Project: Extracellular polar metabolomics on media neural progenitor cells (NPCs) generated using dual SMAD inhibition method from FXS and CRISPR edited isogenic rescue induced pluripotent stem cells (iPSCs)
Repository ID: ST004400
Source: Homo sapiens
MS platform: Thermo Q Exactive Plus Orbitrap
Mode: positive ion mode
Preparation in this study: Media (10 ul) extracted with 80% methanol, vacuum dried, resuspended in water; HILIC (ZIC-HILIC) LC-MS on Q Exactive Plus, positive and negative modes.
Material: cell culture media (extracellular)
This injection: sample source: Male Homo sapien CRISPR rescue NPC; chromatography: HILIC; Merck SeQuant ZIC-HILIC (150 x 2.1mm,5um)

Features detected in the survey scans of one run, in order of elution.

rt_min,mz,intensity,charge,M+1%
10.58,168.098,3.9e4,-,-
10.60,158.129,1.7e5,-,-
10.60,118.082,1.0e5,-,-
10.60,147.092,6.7e4,-,-
10.60,96.958,5.3e4,-,-
10.60,89.060,5.2e4,-,-
10.60,137.107,4.9e4,-,-
10.60,255.154,3.3e4,-,-
10.63,292.186,5.2e4,-,-
10.63,150.055,4.8e4,-,-
10.63,212.118,3.9e4,-,-
10.65,91.055,1.2e5,-,-
10.65,312.213,7.4e4,-,-
10.65,180.113,5.9e4,-,-
10.67,126.103,4.9e5,-,-
10.67,298.197,8.6e4,-,-
10.67,158.117,6.3e4,-,-
10.67,180.044,5.4e4,-,-
10.67,311.945,5.1e4,-,-
10.67,172.133,3.9e4,-,-
10.67,124.112,3.5e4,-,-
10.70,105.107,8.0e4,-,-
10.70,156.138,6.8e4,-,-
10.70,185.165,6.4e4,-,-
10.70,309.165,6.2e4,-,-
10.70,250.176,5.7e4,-,-
10.70,87.056,5.6e4,-,-
10.70,82.066,5.4e4,-,-
10.70,75.094,5.3e4,-,-
10.70,190.097,4.8e4,-,-
10.70,157.028,4.4e4,-,-
10.70,222.123,4.4e4,-,-
10.70,105.114,3.6e4,-,-
10.72,282.202,7.3e4,-,-
10.72,200.092,5.6e4,-,-
10.72,206.102,5.4e4,-,-
10.72,128.090,4.5e4,-,-
10.72,201.160,3.9e4,-,-
10.75,212.139,2.5e5,-,-
10.75,130.123,8.0e4,-,-
10.75,178.072,6.0e4,-,-
10.75,142.123,5.4e4,-,-
10.75,184.097,4.9e4,-,-
10.75,176.139,4.7e4,-,-
10.75,208.133,4.7e4,-,-
10.75,136.056,3.8e4,-,-
10.75,130.098,3.6e4,-,-
10.75,154.050,3.5e4,-,-
10.77,197.128,9.7e4,-,-
10.77,204.179,6.4e4,-,-
10.77,179.081,6.1e4,-,-
10.77,194.093,6.0e4,-,-
10.77,180.138,5.7e4,-,-
10.77,212.084,5.5e4,-,-
10.77,240.956,4.5e4,-,-
10.77,123.059,3.7e4,-,-
10.77,203.102,3.6e4,-,-
10.79,284.196,2.3e5,-,-
10.79,118.091,1.0e5,-,-
10.79,281.920,6.5e4,-,-
10.79,101.116,5.6e4,-,-
10.79,150.091,4.9e4,-,-
10.79,297.897,4.8e4,-,-
10.79,152.082,4.8e4,-,-
10.82,309.129,1.1e5,-,-
10.82,159.092,5.9e4,-,-
10.82,122.086,4.5e4,-,-
10.82,168.149,3.7e4,-,-
10.82,132.089,3.6e4,-,-
10.84,276.964,9.9e4,-,-
10.84,220.916,5.6e4,-,-
10.84,123.060,5.2e4,-,-
10.84,177.095,4.6e4,-,-
10.84,196.097,2.9e4,-,-
10.87,142.938,1.7e5,-,-
10.87,222.116,1.6e5,-,-
10.87,212.105,7.9e4,-,-
10.87,248.112,6.4e4,-,-
10.87,313.175,6.0e4,-,-
10.87,95.086,4.5e4,-,-
10.87,117.066,3.8e4,-,-
10.89,127.087,4.1e5,-,-
10.89,194.085,2.2e5,1,17
10.89,250.093,2.2e5,-,-
10.89,214.099,1.0e5,-,-
10.89,260.001,9.2e4,-,-
10.89,212.084,8.8e4,-,-
10.89,212.086,7.8e4,-,-
10.89,190.071,7.0e4,-,-
10.89,212.103,5.7e4,-,-
10.89,123.051,5.2e4,-,-
10.89,166.014,5.1e4,-,-
10.89,429.278,4.9e4,-,-
10.89,172.133,4.2e4,-,-
10.89,322.946,4.2e4,-,-
10.91,195.106,2.2e5,1,17
10.91,244.023,2.0e5,-,-
10.91,150.077,1.5e5,-,-
10.91,213.094,5.8e4,-,-
10.91,292.942,5.5e4,-,-
10.91,215.094,4.9e4,-,-
10.91,183.965,4.3e4,-,-
10.91,131.053,4.2e4,-,-
10.91,204.994,4.1e4,-,-
10.91,365.206,4.0e4,-,-
10.91,223.107,3.9e4,-,-
10.91,237.163,3.8e4,-,-
10.91,198.112,3.4e4,-,-
10.94,202.997,3.2e5,-,-
10.94,218.975,1.3e5,-,-
10.94,262.887,9.2e4,-,-
10.94,121.076,8.0e4,-,-
10.94,221.008,7.5e4,-,-
10.94,129.055,4.6e4,-,-
10.94,112.040,4.6e4,-,-
10.94,219.105,4.3e4,-,-
10.94,236.985,4.3e4,-,-
10.94,272.185,4.2e4,-,-
10.96,224.979,1.6e5,-,-
10.96,120.091,6.9e4,-,-
10.96,101.060,4.6e4,-,-
10.96,185.165,4.1e4,-,-
10.96,237.196,3.5e4,-,-
10.96,173.201,3.3e4,-,-
10.99,164.128,4.8e5,1,9
10.99,164.920,8.2e4,-,-
10.99,103.087,7.7e4,-,-
10.99,268.092,5.5e4,-,-
10.99,296.045,4.4e4,-,-
10.99,133.079,4.3e4,-,-
10.99,240.142,3.7e4,-,-
10.99,278.247,3.5e4,-,-
10.99,150.027,3.2e4,-,-
11.01,126.103,4.0e5,1,9
11.01,251.096,1.1e5,-,-
11.01,196.116,5.3e4,-,-
11.01,383.217,5.1e4,-,-
11.01,309.165,4.5e4,-,-
11.01,146.137,3.9e4,-,-
11.03,118.082,1.0e5,-,-
11.03,105.099,9.6e4,-,-
11.03,183.078,6.7e4,-,-
11.03,268.089,6.6e4,-,-
11.03,97.029,3.7e4,-,-
11.06,213.123,2.9e5,-,-
11.06,165.102,2.6e5,-,-
11.06,164.118,1.8e5,-,-
11.06,188.176,1.5e5,-,-
11.06,73.077,8.3e4,-,-
11.06,215.158,3.8e4,-,-
11.08,126.103,5.2e5,1,7
11.08,195.113,4.5e5,-,-
11.08,182.129,1.2e5,-,-
11.08,91.054,1.0e5,-,-
11.08,166.134,6.2e4,-,-
11.08,156.065,4.5e4,-,-
11.08,128.143,4.1e4,-,-
11.08,161.071,3.8e4,-,-
11.08,170.117,3.7e4,-,-
11.08,87.045,3.5e4,-,-
11.11,188.139,4.6e4,-,-
11.11,150.055,4.5e4,-,-
11.11,122.086,4.3e4,-,-
11.11,222.123,4.1e4,-,-
11.13,107.107,4.2e4,-,-
11.15,105.106,8.7e4,-,-
11.15,167.118,8.5e4,-,-
11.15,192.170,3.6e4,-,-
11.18,193.097,1.6e5,-,-
11.18,140.070,9.2e4,-,-
11.18,71.061,5.5e4,-,-
11.18,204.179,5.1e4,-,-
11.18,122.060,4.2e4,-,-
11.18,255.155,4.1e4,-,-
11.18,133.101,3.8e4,-,-
11.18,146.137,3.7e4,-,-
11.18,115.050,3.6e4,-,-
11.20,91.055,1.1e5,-,-
11.20,180.044,5.9e4,-,-
11.20,190.097,4.8e4,-,-
11.20,83.015,3.3e4,-,-
11.23,105.106,1.1e5,-,-
11.23,375.937,5.3e4,-,-
11.23,207.017,4.6e4,-,-
11.23,269.211,4.1e4,-,-
11.23,133.133,3.9e4,-,-
11.23,101.060,3.5e4,-,-
11.25,147.149,3.7e4,-,-
11.27,137.984,7.1e4,-,-
11.27,142.051,4.9e4,-,-
11.27,150.091,4.3e4,-,-
11.27,186.076,4.2e4,-,-
11.27,90.080,4.0e4,-,-
11.30,248.196,5.4e4,-,-
11.30,202.107,5.4e4,-,-
11.30,157.028,4.8e4,-,-
11.30,140.021,3.8e4,-,-
11.30,101.116,3.8e4,-,-
11.30,219.105,3.6e4,-,-
11.32,189.160,1.9e5,-,-
